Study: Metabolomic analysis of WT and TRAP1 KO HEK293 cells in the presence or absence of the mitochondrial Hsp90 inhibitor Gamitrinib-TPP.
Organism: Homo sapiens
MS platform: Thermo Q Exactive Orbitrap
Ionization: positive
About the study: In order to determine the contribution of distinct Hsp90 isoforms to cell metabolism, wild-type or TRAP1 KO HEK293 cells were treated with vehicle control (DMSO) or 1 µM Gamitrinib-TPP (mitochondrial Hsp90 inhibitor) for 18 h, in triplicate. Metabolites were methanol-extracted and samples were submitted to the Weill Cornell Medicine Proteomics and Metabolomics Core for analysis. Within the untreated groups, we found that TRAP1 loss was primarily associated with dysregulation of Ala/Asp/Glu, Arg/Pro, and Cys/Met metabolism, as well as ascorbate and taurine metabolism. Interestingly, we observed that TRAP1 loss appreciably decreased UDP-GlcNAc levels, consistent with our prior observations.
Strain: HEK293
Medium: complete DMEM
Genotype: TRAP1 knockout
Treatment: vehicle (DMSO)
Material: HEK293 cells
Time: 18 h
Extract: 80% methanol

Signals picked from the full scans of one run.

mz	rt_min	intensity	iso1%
190.090	3.10	4.5e4	-
198.185	3.10	1.8e4	-
168.123	3.12	2.4e5	-
173.078	3.12	2.1e5	-
225.135	3.12	8.4e4	-
169.134	3.12	5.5e4	-
245.186	3.12	4.4e4	-
133.086	3.12	2.7e4	-
175.087	3.12	1.7e4	-
288.217	3.14	2.5e4	-
450.321	3.14	2.5e4	-
124.082	3.14	1.8e4	-
153.063	3.16	3.0e4	-
125.084	3.16	3.0e4	-
230.175	3.16	2.8e4	-
212.165	3.16	2.0e4	-
224.128	3.16	1.6e4	-
175.034	3.18	1.2e5	-
158.964	3.18	5.2e4	-
241.017	3.18	2.4e4	-
124.092	3.18	1.8e4	-
174.938	3.18	1.6e4	-
199.991	3.21	1.0e5	-
130.061	3.23	1.8e4	-
147.053	3.27	2.9e4	-
265.177	3.32	1.4e4	-
300.092	3.34	6.5e4	-
216.061	3.36	4.3e4	-
191.008	3.36	2.6e4	-
181.108	3.38	4.0e4	-
338.051	3.40	1.5e4	-
299.100	3.43	1.3e5	8
120.048	3.43	5.8e4	-
204.123	3.43	3.2e4	-
100.112	3.45	7.5e4	-
257.037	3.45	1.7e4	-
86.024	3.47	4.8e4	-
215.027	3.49	1.9e4	-
104.107	3.49	1.9e4	-
124.052	3.54	1.5e4	-
146.060	3.58	1.7e4	-
124.053	3.65	1.5e4	-
123.060	3.65	1.5e4	-
176.074	3.65	1.4e4	-
161.092	3.74	3.6e4	-
237.134	3.78	1.5e4	-
165.925	3.87	2.9e4	-
390.348	3.87	1.4e4	-
80.037	3.94	1.8e4	-
203.183	3.96	2.4e4	-
197.103	3.96	2.4e4	-
168.090	3.96	2.2e4	-
139.098	4.01	1.9e4	-
248.149	4.03	2.0e4	-
153.077	4.05	1.5e4	-
188.092	4.10	1.6e4	-
126.066	4.16	2.1e5	-
260.185	4.16	4.3e4	-
170.072	4.21	4.7e4	-
170.071	4.21	2.1e4	-
263.096	4.27	1.2e5	17
85.040	4.27	1.5e4	-
87.055	4.30	1.9e4	-
302.196	4.32	6.3e4	-
172.088	4.32	2.9e4	-
440.054	4.32	2.0e4	-
83.063	4.32	1.4e4	-
196.077	4.34	9.1e4	14
355.063	4.34	4.7e4	-
150.077	4.34	2.2e4	-
108.056	4.34	2.1e4	-
115.050	4.34	1.6e4	-
399.027	4.36	1.3e5	20
124.076	4.36	6.3e4	-
214.088	4.38	2.3e5	10
415.001	4.38	3.6e4	-
456.986	4.38	2.3e4	-
274.055	4.38	1.6e4	-
171.078	4.41	5.7e4	-
193.097	4.41	2.3e4	-
484.004	4.41	1.8e4	-
283.122	4.43	9.5e4	19
213.092	4.43	5.4e4	-
192.063	4.43	2.9e4	-
176.092	4.43	1.4e4	-
195.081	4.45	2.0e4	-
151.061	4.47	4.8e4	-
189.113	4.47	1.4e4	-
208.064	4.49	5.4e4	-
170.095	4.49	1.8e4	-
129.041	4.49	1.4e4	-
150.055	4.58	1.4e5	8
161.018	4.58	5.5e4	-
192.944	4.63	1.6e4	-
169.069	4.65	3.8e4	-
202.045	4.67	1.6e4	-
97.051	4.67	1.4e4	-
140.057	4.69	2.0e4	-
149.082	4.69	1.7e4	-
126.103	4.76	1.6e4	-
147.053	4.81	2.6e4	-
100.039	4.85	7.0e4	-
162.058	4.85	2.0e4	-
126.077	4.87	7.0e4	-
135.066	4.90	3.5e4	-
139.061	4.90	2.0e4	-
246.183	4.92	3.9e4	-
187.096	4.92	2.2e4	-
85.028	4.94	1.4e4	-
268.152	5.03	8.0e4	15
246.187	5.03	1.8e4	-
217.986	5.08	4.0e4	-
206.118	5.08	3.3e4	-
118.123	5.10	1.9e4	-
314.181	5.14	1.4e4	-
180.102	5.17	5.2e4	-
215.970	5.17	1.6e4	-
241.105	5.21	1.8e4	-
244.154	5.23	1.1e5	17
240.102	5.30	1.1e5	-
174.055	5.32	1.8e4	-
205.918	5.35	1.4e4	-
150.112	5.39	1.2e5	-
236.033	5.39	6.2e4	-
88.087	5.39	1.7e4	-
251.077	5.41	2.8e4	-
224.029	5.44	1.7e4	-
273.059	5.46	1.5e4	-
232.164	5.50	3.8e4	-
85.028	5.53	1.7e4	-
85.051	5.53	1.5e4	-
268.104	5.55	2.3e4	-
254.136	5.57	1.3e5	14
233.152	5.57	4.6e4	-
173.081	5.57	2.2e4	-
248.170	5.61	3.1e4	-
190.050	5.61	1.4e4	-
232.170	5.64	2.8e4	-
160.133	5.64	1.4e4	-
177.135	5.73	1.6e4	-
137.059	5.77	1.7e4	-
162.076	5.79	1.4e4	-
123.092	5.84	7.4e4	-
148.043	5.86	2.5e4	-
229.155	5.86	1.9e4	-
114.061	5.91	2.4e4	-
114.062	5.93	3.2e4	-
271.092	5.95	2.1e4	-
250.128	5.95	1.6e4	-
205.064	5.95	1.5e4	-
152.022	5.97	7.6e4	-
173.114	5.97	3.4e4	-
210.134	5.97	2.7e4	-
162.058	5.97	1.8e4	-
158.030	5.97	1.6e4	-
177.075	6.00	5.1e4	-
276.180	6.00	1.5e4	-
172.119	6.02	2.4e4	-
115.063	6.04	6.0e4	-
166.072	6.04	5.4e4	-
114.070	6.04	3.7e4	-
114.063	6.04	2.1e4	-
114.072	6.04	1.8e4	-
182.190	6.06	2.0e4	-
147.959	6.09	2.4e4	-
348.906	6.09	1.6e4	-
267.109	6.11	5.9e4	-
197.128	6.15	3.1e4	-
176.139	6.15	1.6e4	-
115.087	6.18	4.6e4	-
190.107	6.18	1.4e4	-
139.050	6.22	1.7e5	-
93.045	6.22	1.7e4	-
121.040	6.22	1.6e4	-
129.957	6.22	1.5e4	-
85.028	6.24	5.6e4	-
192.102	6.24	2.3e4	-
202.943	6.26	1.7e4	-
286.996	6.26	1.4e4	-
173.165	6.28	1.9e4	-
363.936	6.28	1.8e4	-
218.182	6.28	1.4e4	-
274.910	6.28	1.4e4	-
256.095	6.31	6.5e4	-
234.918	6.31	4.4e4	-
184.920	6.31	4.2e4	-
152.070	6.31	4.0e4	-
380.868	6.31	2.2e4	-
213.931	6.31	2.0e4	-
164.136	6.31	1.7e4	-
263.031	6.31	1.7e4	-
229.962	6.31	1.7e4	-
345.926	6.31	1.6e4	-
192.138	6.31	1.4e4	-
125.096	6.31	1.4e4	-
181.047	6.33	5.6e4	-
304.008	6.33	3.2e4	-
160.901	6.33	2.9e4	-
222.074	6.33	2.2e4	-
242.113	6.33	2.1e4	-
207.081	6.33	1.9e4	-
153.102	6.33	1.9e4	-
225.029	6.33	1.9e4	-
204.994	6.33	1.8e4	-
232.049	6.33	1.8e4	-
324.907	6.33	1.6e4	-
159.065	6.35	1.5e5	6
85.028	6.35	1.3e5	-
233.113	6.35	5.8e4	-
242.284	6.35	4.3e4	-
322.123	6.35	2.4e4	-
186.912	6.35	2.2e4	-
215.077	6.35	2.2e4	-
230.231	6.35	1.7e4	-
288.030	6.35	1.6e4	-
279.093	6.35	1.5e4	-
76.076	6.35	1.5e4	-
219.137	6.37	2.3e5	-
146.117	6.37	7.9e4	-
180.099	6.37	4.4e4	-
366.917	6.37	3.9e4	-
226.988	6.37	3.2e4	-
304.899	6.37	2.8e4	-
344.892	6.37	2.3e4	-
518.900	6.37	1.5e4	-
189.073	6.39	5.4e4	-
189.123	6.39	2.5e4	-
291.056	6.39	1.7e4	-
218.109	6.41	3.1e4	-
444.894	6.41	3.0e4	-
302.974	6.41	2.6e4	-
278.903	6.41	2.6e4	-
218.112	6.41	1.8e4	-
260.906	6.41	1.4e4	-
241.154	6.43	4.0e4	-
443.898	6.43	2.0e4	-
250.891	6.43	2.0e4	-
296.918	6.43	2.0e4	-
268.998	6.43	1.4e4	-
338.884	6.46	3.5e4	-
215.139	6.46	2.6e4	-
83.058	6.46	1.7e4	-
537.166	6.46	1.5e4	-
323.909	6.48	2.5e4	-
150.128	6.50	1.8e4	-
407.888	6.50	1.7e4	-
229.154	6.52	6.0e4	-
241.060	6.52	3.0e4	-
184.057	6.52	2.9e4	-
159.028	6.52	2.3e4	-
152.070	6.54	4.2e4	-
225.033	6.54	2.2e4	-
322.910	6.57	1.2e5	-
200.128	6.57	3.7e4	-
86.024	6.57	3.2e4	-
179.994	6.57	2.8e4	-
404.913	6.57	1.7e4	-
185.059	6.57	1.5e4	-
200.034	6.59	4.9e4	-
210.957	6.59	2.7e4	-
225.083	6.59	1.7e4	-
241.011	6.59	1.4e4	-
162.951	6.59	1.4e4	-
144.927	6.61	2.1e5	-
168.946	6.63	1.1e5	-
321.913	6.63	3.1e4	-
365.920	6.63	2.1e4	-
344.984	6.66	2.1e4	-
250.949	6.66	1.9e4	-
329.006	6.68	3.4e4	-
220.971	6.70	3.0e4	-
470.213	6.72	2.5e4	-
153.063	6.72	1.6e4	-
264.108	6.75	2.2e4	-
316.080	6.75	2.2e4	-
253.986	6.75	2.0e4	-
180.102	6.77	1.2e5	11
238.012	6.77	1.1e5	-
259.994	6.77	2.2e4	-
322.989	6.77	1.5e4	-
202.969	6.77	1.4e4	-
112.051	6.79	8.2e4	-
247.004	6.79	7.3e4	15
228.098	6.79	4.8e4	-
189.970	6.79	3.4e4	-
286.090	6.79	2.8e4	-
250.080	6.79	2.1e4	-
320.015	6.79	1.5e4	-
146.926	6.81	2.0e4	-
286.942	6.86	2.1e4	-
278.955	6.86	1.5e4	-
152.071	6.88	3.6e4	-
153.138	6.90	1.8e4	-
308.001	6.92	1.4e4	-
166.077	6.95	1.4e5	-
189.123	6.95	4.1e4	-
266.016	6.95	2.9e4	-
233.113	6.97	1.9e4	-
335.020	6.97	1.8e4	-
326.028	6.97	1.7e4	-
218.034	6.97	1.5e4	-
155.107	6.97	1.5e4	-
250.042	6.99	1.0e5	-
132.987	6.99	3.5e4	-
172.075	6.99	3.0e4	-
311.001	6.99	2.5e4	-
256.097	6.99	2.0e4	-
378.014	6.99	1.6e4	-
248.077	6.99	1.6e4	-
171.101	6.99	1.4e4	-
226.024	7.01	1.9e5	12
292.053	7.01	1.6e5	13
174.160	7.01	5.5e4	-
410.138	7.01	3.7e4	-
305.081	7.01	3.6e4	-
352.061	7.01	3.4e4	-
473.096	7.01	3.3e4	-
169.097	7.01	3.0e4	-
107.049	7.01	2.9e4	-
416.142	7.01	2.4e4	-
534.191	7.01	2.1e4	-
154.086	7.01	1.9e4	-
117.066	7.01	1.8e4	-
509.971	7.01	1.7e4	-
283.983	7.01	1.7e4	-
120.085	7.01	1.7e4	-
290.105	7.01	1.5e4	-
186.168	7.01	1.4e4	-
530.999	7.01	1.4e4	-
144.081	7.03	1.0e5	11
295.027	7.03	8.7e4	-
251.076	7.03	6.3e4	-
413.084	7.03	5.6e4	-
584.172	7.03	5.0e4	28
316.014	7.03	4.9e4	-
482.088	7.03	4.3e4	-
487.989	7.03	3.5e4	-
91.054	7.03	3.2e4	-
194.085	7.03	3.2e4	-
455.069	7.03	3.0e4	-
308.027	7.03	2.8e4	-
270.005	7.03	2.3e4	-
285.052	7.03	1.8e4	-
261.121	7.03	1.5e4	-
152.070	7.05	5.2e4	-
368.039	7.05	4.8e4	-
286.086	7.05	4.2e4	-
76.076	7.05	4.2e4	-
481.093	7.05	3.5e4	-
77.038	7.05	2.9e4	-
479.114	7.05	2.8e4	-
556.172	7.05	2.8e4	-
531.996	7.05	2.6e4	-
457.119	7.05	2.2e4	-
413.155	7.05	1.9e4	-
174.149	7.05	1.6e4	-
168.102	7.05	1.5e4	-
190.086	7.07	2.3e5	14
167.083	7.07	1.7e5	-
131.049	7.07	1.5e5	10
149.060	7.07	1.5e5	11
391.094	7.07	8.1e4	23
268.008	7.07	7.3e4	-
118.065	7.07	7.3e4	-
264.054	7.07	7.0e4	-
286.036	7.07	6.9e4	-
103.054	7.07	6.0e4	-
369.111	7.07	5.1e4	-
311.085	7.07	5.1e4	-
578.154	7.07	4.2e4	26
270.059	7.07	2.6e4	-
237.087	7.07	2.6e4	-
330.037	7.07	2.5e4	-
540.195	7.07	2.3e4	-
188.068	7.07	2.3e4	-
437.103	7.07	2.2e4	-
432.120	7.07	1.9e4	-
153.066	7.07	1.7e4	-
518.213	7.07	1.6e4	-
104.062	7.07	1.6e4	-
421.137	7.07	1.6e4	-
454.018	7.07	1.5e4	-
174.127	7.07	1.4e4	-
127.073	7.09	2.4e5	-
139.098	7.09	1.3e5	-
150.077	7.09	8.7e4	-
327.063	7.09	6.0e4	-
289.103	7.09	5.9e4	-
148.042	7.09	3.2e4	-
148.075	7.09	3.0e4	-
157.097	7.09	2.2e4	-
242.053	7.09	1.7e4	-
183.113	7.09	1.7e4	-
400.244	7.09	1.7e4	-
245.059	7.09	1.6e4	-
182.025	7.09	1.6e4	-
181.015	7.09	1.5e4	-
89.107	7.09	1.5e4	-
278.903	7.09	1.5e4	-
258.170	7.12	6.1e4	-
